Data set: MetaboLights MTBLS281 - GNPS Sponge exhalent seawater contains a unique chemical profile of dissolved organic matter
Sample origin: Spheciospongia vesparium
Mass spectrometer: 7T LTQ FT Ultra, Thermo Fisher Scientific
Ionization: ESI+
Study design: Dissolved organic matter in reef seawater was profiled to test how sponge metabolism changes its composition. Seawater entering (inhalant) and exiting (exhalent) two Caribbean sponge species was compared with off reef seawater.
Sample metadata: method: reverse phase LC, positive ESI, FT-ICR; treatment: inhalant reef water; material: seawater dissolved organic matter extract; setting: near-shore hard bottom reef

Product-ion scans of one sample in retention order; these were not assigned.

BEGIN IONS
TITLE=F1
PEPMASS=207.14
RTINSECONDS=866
70.9875 40
95.0235 37
106.9617 59
108.9389 35
110.9535 35
118.9879 53
122.9448 68
137.0053 999
147.1133 197
149.0848 295
151.1036 83
161.1029 186
163.1163 78
165.0744 315
171.1229 83
179.1018 154
188.9969 849
190.0065 40
END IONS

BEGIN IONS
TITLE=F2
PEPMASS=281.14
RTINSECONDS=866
178.9538 38
203.1090 36
207.0203 48
212.0370 46
219.0762 52
221.0530 171
223.0239 63
225.0119 79
234.1851 42
235.0491 200
237.0702 93
239.1277 49
245.0986 159
248.9324 25
253.0709 140
262.1880 28
263.1211 999
264.0709 68
END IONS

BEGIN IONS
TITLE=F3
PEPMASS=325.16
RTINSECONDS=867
235.0851 22
237.2471 23
245.1720 24
251.0788 40
261.1629 46
263.0811 38
265.0516 54
268.0670 252
269.1745 536
279.0489 163
280.1989 24
281.1367 47
283.1611 35
289.0768 173
293.0205 38
297.1084 77
307.0488 999
308.1223 90
END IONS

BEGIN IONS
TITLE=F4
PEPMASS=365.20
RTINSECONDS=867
219.1638 20
273.1252 20
287.0215 21
291.3197 26
301.1337 74
303.1791 30
305.1510 73
311.0638 42
317.1214 21
319.0286 171
320.1282 45
321.1212 32
329.0719 208
330.1450 24
337.1462 30
346.2285 81
347.0858 999
348.1300 124
END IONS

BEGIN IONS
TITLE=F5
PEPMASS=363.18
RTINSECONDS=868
257.0945 26
271.0779 33
283.0583 30
299.0790 75
301.1858 45
303.2623 43
305.2103 26
309.1522 44
316.1870 29
317.0869 173
319.0982 58
320.1671 26
327.1050 183
330.9481 27
335.0693 37
344.1826 105
345.0374 999
346.2908 47
END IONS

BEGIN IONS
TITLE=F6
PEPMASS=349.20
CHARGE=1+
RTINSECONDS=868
243.1406 21
257.0780 24
269.0190 26
271.1334 28
285.1631 62
287.0757 39
289.1429 34
291.2017 23
295.1545 33
303.0734 187
304.1287 31
305.1084 57
313.1046 155
321.1269 26
331.0953 999
332.0597 69
END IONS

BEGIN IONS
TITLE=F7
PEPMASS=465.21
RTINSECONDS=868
383.1352 65
391.2224 34
401.0350 104
403.2534 54
404.1985 48
405.1695 106
411.0515 67
418.3007 36
419.1234 193
420.2034 87
421.2061 54
428.3586 41
429.0705 244
429.9191 74
437.3049 36
446.2858 295
447.1036 999
448.0971 212
END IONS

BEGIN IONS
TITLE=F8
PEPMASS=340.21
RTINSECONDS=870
277.1445 55
280.2308 40
281.1258 26
287.0430 24
293.9891 111
295.0588 144
296.0108 56
298.0652 26
304.1465 106
305.2057 161
308.0881 32
312.1686 23
322.1261 999
323.0536 809
END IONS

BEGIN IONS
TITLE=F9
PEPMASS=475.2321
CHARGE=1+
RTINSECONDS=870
321.1565 27
329.1677 30
367.2960 26
369.1480 33
375.0922 40
397.2382 32
413.2433 45
421.2224 40
429.0598 141
430.2819 31
431.1544 97
432.2138 29
438.0938 35
439.0998 180
442.9959 47
456.2577 260
457.1145 999
458.0657 131
END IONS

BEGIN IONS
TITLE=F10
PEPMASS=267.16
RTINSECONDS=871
161.0231 21
189.0915 31
191.0520 23
193.1030 47
203.1191 55
205.1083 28
207.1492 55
211.1244 42
221.0951 128
223.1928 36
225.2073 27
231.0297 154
234.2848 20
235.1674 35
239.1190 125
249.0716 999
250.0508 58
END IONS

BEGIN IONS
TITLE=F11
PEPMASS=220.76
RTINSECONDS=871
132.9381 27
136.9774 179
151.0577 20
161.0229 71
163.1603 119
164.9762 775
175.0622 104
177.0832 24
178.0472 39
179.0143 68
185.0897 29
192.0148 55
193.0679 112
202.0549 224
203.0349 999
204.0553 36
205.1053 32
206.0633 21
END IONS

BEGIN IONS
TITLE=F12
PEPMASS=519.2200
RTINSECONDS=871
391.1787 47
439.1889 26
441.2282 21
445.1648 24
455.2408 63
457.3098 74
465.2975 30
472.1460 23
473.0721 76
474.0826 42
475.1931 131
483.0934 187
484.1331 50
487.1542 26
489.0299 34
500.0447 30
501.0770 999
502.2305 114
END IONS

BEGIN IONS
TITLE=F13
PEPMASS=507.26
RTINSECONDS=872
379.1396 56
408.2665 22
425.1644 35
431.3080 28
443.1593 46
445.2288 40
447.1843 54
449.1679 37
453.1147 78
461.1728 143
462.1483 37
463.1442 106
471.1554 363
472.1125 51
476.8694 24
479.2480 52
489.1264 999
490.1419 135
END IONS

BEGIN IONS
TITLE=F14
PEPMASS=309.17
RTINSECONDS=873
207.1943 38
213.2360 24
229.1516 29
231.1594 27
235.0257 29
245.0377 78
247.2007 42
249.1523 50
250.9974 38
263.1260 170
265.2162 48
267.0250 66
273.0303 160
277.0581 25
281.0418 163
290.0624 27
291.0891 999
292.0377 46
END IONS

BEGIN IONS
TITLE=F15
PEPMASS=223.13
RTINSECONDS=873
121.0280 43
135.1336 32
139.0113 175
149.0554 52
153.0131 30
159.0608 34
161.0349 36
163.1162 130
165.1172 68
166.0515 31
166.9417 94
176.9799 197
181.0317 111
187.0319 52
195.2057 113
204.1234 34
205.0855 999
206.1215 42
END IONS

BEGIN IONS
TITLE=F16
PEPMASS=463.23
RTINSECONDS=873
335.2177 46
336.1096 50
381.2733 44
399.3181 67
401.2841 56
409.1016 28
417.1214 143
418.1238 53
418.9209 28
419.4299 41
420.1318 43
426.1600 45
427.1194 280
431.1902 33
435.2858 36
444.2125 227
445.1274 999
446.2031 104
END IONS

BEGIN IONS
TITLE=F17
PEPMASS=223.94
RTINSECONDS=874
139.0728 93
163.0295 132
164.0284 118
164.9495 104
166.0528 55
167.0320 87
176.9992 242
178.0589 140
179.0241 78
180.1592 51
181.0872 114
182.9359 67
187.0366 50
192.1393 97
195.1044 98
196.1147 58
205.0934 999
206.1008 827
END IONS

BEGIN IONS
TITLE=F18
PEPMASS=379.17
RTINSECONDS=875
273.1962 27
291.3082 20
300.9837 22
315.1339 79
317.0704 48
319.1306 71
321.0351 26
325.1780 36
333.0640 190
334.2173 56
335.1283 69
343.0812 200
346.8793 25
351.1087 42
360.1602 30
361.0427 999
361.9932 156
END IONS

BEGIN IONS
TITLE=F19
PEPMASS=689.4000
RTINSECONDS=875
445.0213 34
574.0913 42
583.4696 38
585.0619 48
609.3752 51
610.8795 50
627.1748 100
635.2025 41
639.3342 38
643.2400 42
644.9956 87
645.5542 35
646.2101 38
653.1553 321
654.3357 35
661.1215 45
671.1407 999
672.0970 150
END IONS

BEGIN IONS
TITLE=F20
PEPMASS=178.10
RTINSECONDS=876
54.9727 41
68.9163 67
81.0315 43
82.9279 181
83.9959 22
85.9329 29
87.9588 30
96.9525 727
99.9739 46
106.9978 136
124.0312 35
124.9537 999
136.0314 22
142.0349 379
149.9936 25
160.0003 46
END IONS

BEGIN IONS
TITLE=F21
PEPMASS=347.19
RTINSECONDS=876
215.2001 20
247.2115 26
269.0702 28
273.0322 35
283.0524 64
285.0613 63
287.1088 62
293.1710 21
301.1402 167
302.0698 20
303.1089 39
305.2650 43
311.0836 166
319.0740 54
328.2599 45
329.0318 999
330.0204 20
END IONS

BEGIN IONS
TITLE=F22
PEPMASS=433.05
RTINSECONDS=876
225.0027 47
243.0709 217
244.1033 268
269.0472 46
270.1658 42
287.1342 97
369.2209 104
371.1370 116
379.1781 42
386.1717 66
387.1215 180
388.1399 51
389.1646 44
396.2225 44
397.0190 400
414.1458 414
415.1231 999
416.0896 41
END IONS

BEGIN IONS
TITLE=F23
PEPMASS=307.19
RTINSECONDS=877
151.0629 58
189.0979 38
191.1230 37
207.1000 128
225.1434 41
233.0381 52
243.0673 60
247.1482 86
249.0999 44
250.9887 54
261.1175 153
263.2308 36
265.0827 58
271.0239 166
279.2320 76
288.1857 65
289.0137 999
290.1079 47
END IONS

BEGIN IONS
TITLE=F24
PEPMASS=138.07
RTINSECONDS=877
67.9304 46
68.9593 146
81.9361 63
83.9655 26
94.9206 151
95.9624 999
96.9185 242
110.0684 575
119.8996 445
121.0925 256
123.1153 50
END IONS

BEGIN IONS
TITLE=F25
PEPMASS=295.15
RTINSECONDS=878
149.0941 32
167.0280 32
211.0808 40
221.0797 38
231.0202 67
233.1988 30
235.0974 88
236.9130 318
239.0999 28
249.0795 167
251.1536 33
252.9933 121
258.9815 143
262.9883 30
267.1144 63
276.2284 53
277.0596 999
278.2093 41
END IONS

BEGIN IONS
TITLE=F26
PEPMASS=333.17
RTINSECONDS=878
233.2240 24
245.1506 26
249.1060 23
255.1377 27
258.9495 26
269.1010 90
271.1470 56
273.0916 57
287.0813 175
288.2002 20
289.1368 58
297.1240 167
305.1724 43
315.0867 999
315.9666 57
END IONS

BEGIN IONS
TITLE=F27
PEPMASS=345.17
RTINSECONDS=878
216.0943 65
217.0472 115
243.2214 23
267.1498 32
271.0704 30
281.1369 41
283.0685 58
285.0756 64
299.0908 152
300.0569 24
301.1902 70
303.1961 35
309.1066 115
313.1172 29
317.1226 53
326.2711 35
327.0788 999
328.0607 43
END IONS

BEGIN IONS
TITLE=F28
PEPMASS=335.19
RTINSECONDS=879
239.1811 22
257.2135 24
261.0247 28
271.1512 53
275.1707 54
281.2607 24
287.1924 21
289.1387 158
291.0963 37
299.0091 129
307.1735 45
317.0583 999
318.1457 28
END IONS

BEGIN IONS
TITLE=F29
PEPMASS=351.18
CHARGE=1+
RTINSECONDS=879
269.0803 32
271.0199 28
277.0797 31
287.0982 74
289.1750 42
291.0418 45
293.0331 21
297.0264 39
305.0482 164
306.0881 32
307.1630 36
315.0849 207
323.0794 31
332.0287 27
333.0427 999
334.0706 83
END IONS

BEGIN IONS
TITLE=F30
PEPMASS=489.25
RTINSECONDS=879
401.2109 28
407.2440 31
411.1607 23
417.2607 23
425.2030 93
426.1370 40
427.3216 58
429.1879 36
435.1424 59
443.1081 113
444.1739 24
445.0779 68
446.3512 20
452.5018 27
453.1332 238
470.1657 61
471.0761 999
472.1900 80
END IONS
